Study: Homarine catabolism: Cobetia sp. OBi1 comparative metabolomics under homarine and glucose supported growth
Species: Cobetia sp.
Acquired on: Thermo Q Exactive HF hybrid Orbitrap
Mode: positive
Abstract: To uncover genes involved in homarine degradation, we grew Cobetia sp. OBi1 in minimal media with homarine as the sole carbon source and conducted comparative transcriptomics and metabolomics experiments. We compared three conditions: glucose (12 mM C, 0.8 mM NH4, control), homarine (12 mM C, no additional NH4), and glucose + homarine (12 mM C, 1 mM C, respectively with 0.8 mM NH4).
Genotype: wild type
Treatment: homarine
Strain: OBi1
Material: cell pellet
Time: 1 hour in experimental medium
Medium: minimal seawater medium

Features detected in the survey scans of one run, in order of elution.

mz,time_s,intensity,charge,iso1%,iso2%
392.048,748,2.3e4,-,-,-
310.095,748,2.2e4,-,-,-
247.166,748,7.9e3,-,-,-
328.106,749,7.3e4,1,14,-
161.129,749,1.7e4,-,-,-
179.035,749,1.6e4,-,-,-
205.082,749,1.3e4,-,-,-
350.088,750,3.7e4,-,-,-
208.935,750,9.8e3,-,-,-
267.024,750,7.8e3,-,-,-
196.082,751,3.5e4,-,-,-
278.903,751,3.1e4,-,-,-
318.112,752,1.3e4,-,-,-
288.290,752,8.3e3,-,-,-
248.053,752,7.9e3,-,-,-
252.046,753,7.8e3,-,-,-
253.008,754,1.8e4,-,-,-
259.951,754,8.9e3,-,-,-
552.871,755,9.3e3,-,-,-
300.885,755,8.9e3,-,-,-
97.029,756,3.0e4,-,-,-
300.977,756,1.7e4,-,-,-
474.894,756,1.6e4,-,-,-
356.880,756,1.1e4,-,-,-
188.128,756,8.2e3,-,-,-
88.051,759,4.6e4,-,-,-
360.150,759,2.4e4,-,-,-
431.014,759,1.4e4,-,-,-
274.990,759,1.2e4,-,-,-
98.985,760,6.8e4,-,-,-
140.011,760,4.0e4,-,-,-
116.011,760,1.6e4,-,-,-
330.986,760,1.1e4,-,-,-
128.107,760,8.8e3,-,-,-
261.037,761,7.9e4,-,-,-
176.961,761,4.8e4,-,-,-
97.992,761,2.6e4,-,-,-
189.020,761,1.6e4,-,-,-
107.967,761,1.5e4,-,-,-
356.041,761,1.2e4,-,-,-
200.975,761,1.1e4,-,-,-
339.014,761,9.7e3,-,-,-
248.088,761,9.1e3,-,-,-
360.996,762,7.1e4,-,-,-
305.001,762,7.0e4,-,-,-
178.993,762,4.3e4,-,-,-
382.978,762,3.1e4,-,-,-
106.053,762,2.3e4,-,-,-
298.993,762,1.5e4,-,-,-
326.983,762,1.3e4,-,-,-
320.975,762,1.2e4,-,-,-
324.033,762,9.5e3,-,-,-
306.095,762,8.8e3,-,-,-
194.967,762,7.5e3,-,-,-
438.974,764,9.0e3,-,-,-
242.042,764,8.9e3,-,-,-
109.029,766,8.2e4,1,7,-
243.026,766,3.4e4,-,-,-
260.053,766,1.6e4,-,-,-
321.004,766,9.0e3,-,-,-
204.134,766,8.6e3,-,-,-
126.055,767,1.1e4,-,-,-
207.005,767,9.9e3,-,-,-
282.035,767,8.7e3,-,-,-
340.083,767,8.7e3,-,-,-
284.022,768,1.2e4,-,-,-
399.891,768,7.8e3,-,-,-
391.182,769,3.5e4,-,-,-
140.986,769,2.5e4,-,-,-
413.164,769,1.3e4,-,-,-
157.061,769,7.8e3,-,-,-
159.076,776,5.9e4,-,-,-
162.076,776,4.7e4,-,-,-
291.069,776,3.3e4,-,-,-
141.074,776,3.0e4,-,-,-
80.948,776,2.3e4,-,-,-
702.092,776,1.4e4,-,-,-
181.011,776,1.3e4,-,-,-
124.100,776,1.1e4,-,-,-
276.108,776,1.1e4,-,-,-
286.113,776,1.0e4,-,-,-
116.144,776,8.5e3,-,-,-
155.087,776,7.8e3,-,-,-
313.029,777,5.5e4,-,-,-
273.037,777,4.4e4,-,-,-
237.016,777,3.0e4,-,-,-
680.110,777,2.7e4,-,-,-
391.007,777,2.0e4,-,-,-
335.011,777,1.8e4,-,-,-
697.137,777,1.4e4,-,-,-
140.995,777,1.1e4,-,-,-
412.989,777,1.0e4,-,-,-
478.865,777,1.0e4,-,-,-
108.069,777,8.4e3,-,-,-
248.124,778,5.6e4,1,9,-
219.005,778,5.4e4,-,-,-
272.970,778,4.6e4,-,-,-
313.996,778,4.0e4,-,-,-
400.887,778,3.3e4,1,31,-
140.959,778,2.9e4,-,-,-
308.074,778,2.0e4,-,-,-
270.106,778,1.8e4,-,-,-
299.943,778,1.6e4,-,-,-
234.918,778,1.2e4,-,-,-
484.117,778,7.6e3,-,-,-
125.038,779,4.9e4,-,-,-
124.041,779,4.0e4,-,-,-
218.936,779,2.6e4,-,-,-
456.027,779,2.0e4,-,-,-
174.113,779,8.0e3,-,-,-
138.066,780,1.2e4,-,-,-
120.972,782,2.9e4,-,-,-
396.916,782,1.3e4,-,-,-
291.119,782,8.6e3,-,-,-
184.920,782,8.1e3,-,-,-
140.126,782,7.7e3,-,-,-
144.927,783,5.9e4,-,-,-
168.946,783,1.9e4,-,-,-
458.025,783,8.9e3,-,-,-
611.025,784,1.2e4,-,-,-
240.918,784,1.2e4,-,-,-
235.081,784,7.5e3,-,-,-
122.006,785,4.6e4,-,-,-
78.956,785,3.2e4,-,-,-
156.981,785,1.5e4,-,-,-
186.944,787,2.2e4,-,-,-
405.010,787,1.5e4,-,-,-
62.982,789,8.8e4,-,-,-
584.089,789,5.8e4,1,15,-
80.948,789,4.0e4,-,-,-
165.071,789,2.0e4,-,-,-
136.087,789,1.0e4,-,-,-
156.138,789,7.8e3,-,-,-
108.057,789,7.8e3,-,-,-
60.058,790,8.6e4,-,-,-
166.064,790,8.1e4,-,-,-
124.100,790,7.9e4,-,-,-
142.080,790,7.9e4,-,-,-
139.052,790,6.8e4,-,-,-
165.067,790,6.4e4,-,-,-
286.113,790,6.0e4,-,-,-
153.090,790,5.7e4,-,-,-
136.062,790,5.3e4,-,-,-
112.087,790,5.0e4,-,-,-
117.114,790,4.5e4,-,-,-
176.139,790,4.2e4,-,-,-
119.061,790,3.9e4,-,-,-
98.060,790,3.6e4,-,-,-
102.067,790,3.4e4,-,-,-
313.051,790,3.3e4,-,-,-
268.104,790,2.9e4,-,-,-
198.007,790,2.9e4,-,-,-
155.087,790,2.6e4,-,-,-
589.045,790,2.4e4,-,-,-
522.203,790,2.2e4,-,-,-
163.033,790,2.1e4,-,-,-
335.978,790,2.1e4,-,-,-
138.477,790,1.9e4,-,-,-
93.058,790,1.8e4,-,-,-
160.037,790,1.8e4,-,-,-
131.082,790,1.6e4,-,-,-
60.067,790,1.4e4,-,-,-
155.054,790,1.4e4,-,-,-
99.067,790,1.4e4,-,-,-
198.017,790,1.3e4,-,-,-
82.945,790,1.3e4,-,-,-
145.097,790,1.2e4,-,-,-
97.084,790,1.2e4,-,-,-
192.024,790,1.1e4,-,-,-
137.046,790,1.0e4,-,-,-
61.061,790,1.0e4,-,-,-
133.064,790,9.8e3,-,-,-
146.092,790,9.6e3,-,-,-
128.082,790,8.8e3,-,-,-
170.027,790,7.9e3,-,-,-
72.045,790,7.5e3,-,-,-
165.063,791,8.9e3,-,-,-
157.989,791,8.0e3,-,-,-
282.101,792,2.0e4,-,-,-
291.048,792,1.3e4,-,-,-
82.014,792,1.1e4,-,-,-
291.130,792,9.8e3,-,-,-
103.051,792,9.6e3,-,-,-
129.139,792,7.6e3,-,-,-
106.065,793,9.9e3,-,-,-
124.004,793,7.5e3,-,-,-
120.081,794,8.5e3,-,-,-
140.062,795,2.8e4,-,-,-
99.092,795,1.2e4,-,-,-
527.158,795,1.0e4,-,-,-
199.015,795,1.0e4,-,-,-
432.238,795,8.9e3,-,-,-
85.051,795,8.6e3,-,-,-
107.045,795,8.0e3,-,-,-
166.071,795,7.7e3,-,-,-
122.060,795,7.5e3,-,-,-
106.972,796,2.3e4,-,-,-
214.971,796,1.6e4,-,-,-
322.910,796,1.0e4,-,-,-
340.083,796,8.1e3,-,-,-
157.061,796,7.5e3,-,-,-
401.887,797,8.2e3,-,-,-
195.988,805,1.2e4,-,-,-
239.952,805,9.8e3,-,-,-
186.912,805,8.9e3,-,-,-
278.064,806,7.0e4,1,7,-
225.016,806,4.6e4,-,-,-
217.970,806,4.6e4,-,-,-
261.037,806,3.5e4,-,-,-
243.026,806,2.3e4,-,-,-
339.014,806,1.2e4,-,-,-
183.975,806,9.1e3,-,-,-
220.133,806,8.8e3,-,-,-
298.993,806,8.3e3,-,-,-
458.872,806,7.6e3,-,-,-
141.051,807,8.1e4,1,12,-
127.039,807,3.8e4,-,-,-
360.996,807,2.9e4,-,-,-
207.005,807,1.3e4,-,-,-
382.978,807,1.1e4,-,-,-
156.138,807,8.5e3,-,-,-
103.051,807,7.5e3,-,-,-
277.103,808,7.1e4,1,13,-
305.001,808,2.8e4,-,-,-
203.007,808,2.6e4,-,-,-
299.085,808,1.5e4,-,-,-
180.109,808,1.4e4,-,-,-
280.984,808,1.1e4,-,-,-
242.999,808,8.7e3,-,-,-
458.025,808,8.3e3,-,-,-
336.070,808,7.6e3,-,-,-
151.035,809,1.6e4,-,-,-
138.066,809,1.3e4,-,-,-
124.041,811,4.1e4,-,-,-
298.902,811,1.9e4,-,-,-
319.114,811,1.8e4,-,-,-
276.921,811,1.6e4,-,-,-
242.907,811,1.5e4,-,-,-
143.049,811,1.2e4,-,-,-
136.971,811,1.2e4,-,-,-
236.899,811,1.1e4,-,-,-
201.973,811,9.5e3,-,-,-
223.955,811,9.1e3,-,-,-
158.922,812,9.7e3,-,-,-
162.076,813,5.7e4,-,-,-
159.076,813,5.5e4,-,-,-
291.069,813,2.8e4,-,-,-
142.948,815,8.5e4,-,-,-
220.925,815,6.4e4,-,-,-
164.930,815,3.8e4,-,-,-
380.894,815,1.1e4,-,-,-
138.969,815,9.7e3,-,-,-
191.103,816,2.6e4,-,-,-
213.084,816,8.7e3,-,-,-
744.082,819,8.9e3,-,-,-
254.939,820,1.7e4,-,-,-
181.014,820,1.2e4,-,-,-
262.897,820,1.0e4,-,-,-
200.968,820,7.8e3,-,-,-
180.894,821,1.7e4,-,-,-
318.893,821,1.4e4,-,-,-
357.099,821,1.0e4,-,-,-
498.854,821,8.5e3,-,-,-
204.913,821,7.5e3,-,-,-
164.921,822,8.8e4,-,-,-
224.979,822,2.9e4,-,-,-
198.944,822,2.5e4,-,-,-
223.945,822,1.2e4,-,-,-
183.965,823,6.4e4,-,-,-
262.888,823,6.3e4,-,-,-
312.040,823,3.0e4,-,-,-
124.042,823,2.8e4,-,-,-
158.912,823,2.5e4,-,-,-
220.916,823,2.2e4,-,-,-
166.014,823,2.2e4,-,-,-
310.959,823,1.7e4,-,-,-
270.148,823,8.1e3,-,-,-
257.932,824,3.9e4,-,-,-
191.010,824,1.5e4,-,-,-
240.142,824,7.7e3,-,-,-
193.988,824,7.6e3,-,-,-
111.081,824,7.5e3,-,-,-
215.081,825,7.1e4,-,-,-
153.090,825,6.6e4,-,-,-
136.062,825,5.8e4,-,-,-
112.087,825,5.6e4,-,-,-
98.060,825,5.0e4,-,-,-
130.050,825,5.0e4,-,-,-
119.061,825,4.5e4,-,-,-
84.045,825,3.3e4,-,-,-
136.087,825,2.3e4,-,-,-
117.066,825,2.0e4,-,-,-
145.097,825,1.9e4,-,-,-
166.046,825,1.5e4,-,-,-
131.082,825,1.3e4,-,-,-
252.144,825,1.1e4,-,-,-
286.249,825,1.0e4,-,-,-
492.324,825,1.0e4,-,-,-
152.082,825,9.9e3,-,-,-
121.029,825,8.4e3,-,-,-
262.238,825,8.3e3,-,-,-
85.068,825,8.2e3,-,-,-
158.118,825,7.9e3,-,-,-
108.058,825,7.7e3,-,-,-
102.067,826,3.1e4,-,-,-
223.977,826,2.5e4,-,-,-
279.019,826,1.3e4,-,-,-
95.019,826,1.1e4,-,-,-
288.289,826,1.0e4,-,-,-
112.095,826,9.9e3,-,-,-
226.180,826,9.3e3,-,-,-
103.051,826,8.6e3,-,-,-
137.071,826,7.8e3,-,-,-
219.047,826,7.7e3,-,-,-
323.057,827,1.3e4,-,-,-
191.018,827,8.6e3,-,-,-
224.100,827,7.8e3,-,-,-
411.989,828,6.8e4,-,-,-
160.018,828,1.4e4,-,-,-
139.979,828,9.4e3,-,-,-
230.140,828,9.1e3,-,-,-
104.037,828,9.0e3,-,-,-
108.057,828,8.7e3,-,-,-
116.144,828,8.5e3,-,-,-
157.061,829,1.1e4,-,-,-
290.962,829,9.1e3,-,-,-
140.126,829,8.1e3,-,-,-
186.054,830,4.4e4,-,-,-
301.048,830,4.3e4,-,-,-
177.045,830,3.3e4,-,-,-
139.052,830,2.8e4,-,-,-
161.059,830,2.4e4,-,-,-
292.039,830,2.4e4,-,-,-
134.034,830,2.1e4,-,-,-
128.071,830,1.2e4,-,-,-
333.969,830,1.2e4,-,-,-
227.006,830,1.0e4,-,-,-
150.055,830,1.0e4,-,-,-
325.999,830,9.5e3,-,-,-
88.087,830,8.8e3,-,-,-
765.494,831,7.9e4,1,71,31
465.925,831,7.4e4,1,21,-
597.959,831,7.0e4,-,-,-
596.995,831,6.4e4,-,-,-
712.953,831,6.0e4,-,-,-
116.001,831,5.7e4,-,-,-
650.501,831,4.5e4,-,-,-
577.973,831,4.2e4,-,-,-
276.965,831,4.1e4,-,-,-
826.985,831,3.9e4,-,-,-
462.978,831,3.3e4,-,-,-
580.919,831,3.1e4,-,-,-
690.971,831,2.9e4,-,-,-
231.994,831,2.7e4,-,-,-
765.993,831,2.7e4,1,59,-
416.042,831,2.6e4,-,-,-
714.949,831,2.4e4,-,-,-
199.180,831,2.4e4,-,-,-
827.945,831,2.4e4,-,-,-
367.007,831,2.0e4,-,-,-
599.955,831,1.9e4,-,-,-
824.489,831,1.8e4,-,-,-
232.999,831,1.8e4,-,-,-
582.917,831,1.7e4,-,-,-
823.490,831,1.4e4,-,-,-
366.009,831,1.3e4,-,-,-
637.024,831,1.3e4,-,-,-
207.124,831,1.1e4,-,-,-
709.497,831,1.1e4,-,-,-
392.959,831,1.0e4,-,-,-
278.961,831,1.0e4,-,-,-
102.075,831,9.0e3,-,-,-
317.991,832,4.2e4,-,-,-
651.499,832,3.6e4,1,27,-
695.913,832,2.7e4,-,-,-
254.973,832,2.0e4,-,-,-
810.908,832,2.0e4,-,-,-
129.102,832,1.7e4,-,-,-
761.023,832,1.4e4,-,-,-
369.967,832,1.3e4,-,-,-
252.021,832,1.3e4,-,-,-
708.498,832,1.1e4,-,-,-
67.042,832,1.0e4,-,-,-
247.010,832,8.9e3,-,-,-
319.988,832,8.3e3,-,-,-
482.001,833,2.5e4,-,-,-
252.013,833,2.1e4,-,-,-
393.955,833,1.9e4,-,-,-
210.058,833,1.7e4,-,-,-
93.045,833,1.6e4,-,-,-
106.065,833,1.5e4,-,-,-
484.961,833,1.5e4,-,-,-
692.966,833,1.5e4,-,-,-
276.053,833,1.4e4,-,-,-
370.963,833,1.4e4,-,-,-
292.048,833,1.4e4,-,-,-
880.488,833,1.4e4,1,81,-
697.910,833,1.3e4,-,-,-
136.076,833,1.1e4,-,-,-
133.427,833,1.1e4,-,-,-
